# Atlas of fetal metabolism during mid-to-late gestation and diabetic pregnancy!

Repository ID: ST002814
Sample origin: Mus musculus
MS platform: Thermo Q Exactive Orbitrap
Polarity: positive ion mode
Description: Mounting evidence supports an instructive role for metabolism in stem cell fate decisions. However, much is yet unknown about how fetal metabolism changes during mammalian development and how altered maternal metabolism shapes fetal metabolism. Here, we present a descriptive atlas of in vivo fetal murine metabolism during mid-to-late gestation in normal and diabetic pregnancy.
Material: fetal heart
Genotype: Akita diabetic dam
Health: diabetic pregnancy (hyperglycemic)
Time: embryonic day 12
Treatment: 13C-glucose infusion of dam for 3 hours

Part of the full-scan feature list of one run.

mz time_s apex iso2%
537.5345 98 2.4e7 7
256.2630 98 2.3e7 1
298.2734 98 1.7e7 2
387.1795 98 1.6e7 4
296.2578 98 1.6e7 2
278.2476 98 1.6e7 13
263.2365 98 1.1e7 3
535.5188 98 6.7e6 -
243.1826 98 6.6e6 -
228.2318 98 3.7e6 -
282.2276 98 2.8e6 -
382.2791 98 1.6e6 -
442.3369 98 1.6e6 30
282.1554 98 1.4e6 -
270.2422 98 1.2e6 -
440.3211 98 1.0e6 -
485.3577 98 9.9e5 -
511.5198 98 9.7e5 -
70.5689 98 8.6e5 -
198.1850 98 8.4e5 -
184.1693 98 6.9e5 -
418.1853 98 6.7e5 -
70.0651 98 6.7e5 -
668.4616 98 6.5e5 -
368.2999 98 6.4e5 -
282.3039 98 6.0e5 -
340.2689 98 5.9e5 -
261.2209 98 5.5e5 -
269.2106 98 5.3e5 -
279.1588 98 5.1e5 -
142.1225 98 5.1e5 -
83.0850 98 4.9e5 -
308.2940 98 4.8e5 -
488.3576 98 4.7e5 -
118.0652 98 4.6e5 -
196.1694 98 4.5e5 -
561.3919 98 4.2e5 -
121.0638 98 4.1e5 -
375.3097 98 3.9e5 -
373.2942 98 3.7e5 -
788.6072 98 3.6e5 -
81.0694 98 3.5e5 -
128.1069 98 3.0e5 -
805.5562 98 2.9e5 -
701.5579 98 2.7e5 -
356.2787 98 2.4e5 -
219.1869 101 1.9e7 -
316.3203 101 1.5e7 2
316.2839 101 5.9e6 -
420.2009 101 3.7e6 -
509.5031 101 3.2e6 -
384.2949 101 2.4e6 -
403.1745 101 2.3e6 -
312.2525 101 2.2e6 -
280.2129 101 2.1e6 45
310.2370 101 2.1e6 -
283.1170 101 2.1e6 -
324.2373 101 1.9e6 -
481.4719 101 1.7e6 -
292.2264 101 1.5e6 -
296.1850 101 1.2e6 -
295.2738 101 1.0e6 -
282.3464 101 7.6e5 -
247.2415 101 7.2e5 -
300.2892 101 7.0e5 -
282.2481 101 6.8e5 -
308.2212 101 6.2e5 -
210.1849 101 6.1e5 -
272.1853 101 6.1e5 -
280.3296 101 6.0e5 -
254.2474 101 5.7e5 -
291.2423 101 5.2e5 -
119.0484 101 5.1e5 -
105.0700 101 4.8e5 -
182.1538 101 4.3e5 -
285.2055 101 4.1e5 -
273.2897 101 3.5e5 -
279.2316 101 3.4e5 -
426.3566 101 3.0e5 -
320.2557 101 2.6e5 -
577.5299 101 2.5e5 -
526.2926 101 2.4e5 -
419.1692 103 6.2e6 -
294.2421 103 5.9e6 -
314.2682 103 4.5e6 -
436.1957 103 3.4e6 -
330.3359 103 2.2e6 -
326.2529 103 2.2e6 -
309.2263 103 2.1e6 -
401.1587 103 2.0e6 -
524.3701 103 1.4e6 -
276.2319 103 1.2e6 -
507.4878 103 1.1e6 -
267.1223 103 1.1e6 -
266.1957 103 1.0e6 -
328.2474 103 9.6e5 -
400.3413 103 9.6e5 -
249.1692 103 9.1e5 -
358.3672 103 8.8e5 -
228.1954 103 8.4e5 -
522.3552 103 7.3e5 -
376.3414 103 5.5e5 -
502.2951 103 5.4e5 -
500.4585 103 5.3e5 -
91.2861 103 5.3e5 -
326.2320 103 4.9e5 -
255.1587 103 4.1e5 -
307.2373 103 4.1e5 -
579.5449 103 3.9e5 -
295.2260 103 3.4e5 -
325.2484 103 3.1e5 -
319.2738 103 3.0e5 -
290.2108 103 2.7e5 -
271.1775 103 2.5e5 -
267.1586 103 2.4e5 -
302.2684 103 2.4e5 -
288.2890 106 5.0e7 2
163.1326 106 7.1e6 -
496.3387 106 3.5e6 8
258.2787 106 3.3e6 -
251.1849 106 3.1e6 -
180.1592 106 2.1e6 -
200.2006 106 2.0e6 -
360.2008 106 1.2e6 -
330.2631 106 9.8e5 -
520.3387 106 9.3e5 -
544.3390 106 8.7e5 -
242.1747 106 7.8e5 -
279.0930 106 6.8e5 -
268.2113 106 5.1e5 -
212.2006 106 4.6e5 -
280.2335 106 4.4e5 -
432.2798 106 4.1e5 -
214.1798 106 3.9e5 -
229.1431 106 3.6e5 -
203.1387 106 3.1e5 -
272.2580 106 3.1e5 -
246.1696 106 3.1e5 -
195.1376 106 3.1e5 -
115.0754 106 2.9e5 -
172.1693 106 2.8e5 -
179.1792 106 2.8e5 -
137.0959 106 2.6e5 -
107.0705 106 2.4e5 -
230.2475 109 7.3e6 -
171.1490 109 2.0e6 -
186.1486 109 2.0e6 -
282.3257 109 1.1e6 -
212.1643 109 8.9e5 -
280.3098 109 8.1e5 -
282.3404 109 7.3e5 -
244.1906 109 5.7e5 -
191.1275 109 5.3e5 -
371.3257 109 5.1e5 -
388.2532 109 4.9e5 -
280.3241 109 4.6e5 -
210.1486 109 4.5e5 -
372.3101 109 4.5e5 -
484.1857 109 4.3e5 -
109.1014 109 4.2e5 -
225.1957 109 4.2e5 -
215.1275 109 3.9e5 -
450.1748 109 3.6e5 -
257.2219 109 3.5e5 -
288.2357 109 3.3e5 -
181.1221 109 3.2e5 -
213.1482 109 2.8e5 -
141.0908 109 2.8e5 -
123.0804 109 2.8e5 -
169.1220 109 2.7e5 -
216.1956 109 2.6e5 -
231.1587 109 2.6e5 -
241.1906 112 6.7e6 -
172.1329 112 4.2e6 -
343.2947 112 1.8e6 -
193.1432 112 1.6e6 -
301.2842 112 1.4e6 -
210.1696 112 8.8e5 -
434.1800 112 8.7e5 -
344.2271 112 5.9e5 -
155.1065 112 5.1e5 -
224.1641 112 3.2e5 -
211.1326 112 2.9e5 -
197.1169 112 2.5e5 -
135.1015 115 7.2e6 -
302.1955 115 7.2e6 -
229.1907 115 2.4e6 -
152.1279 115 1.7e6 -
190.1436 115 1.5e6 -
170.1537 115 1.0e6 -
158.1174 115 6.4e5 -
313.3206 115 6.0e5 -
449.1435 115 5.2e5 -
274.1646 115 3.0e5 -
292.2112 115 2.7e5 -
192.1592 117 2.8e8 -
174.1487 117 3.2e6 -
256.1304 117 3.2e6 -
256.1749 117 2.0e6 -
221.1695 117 1.9e6 -
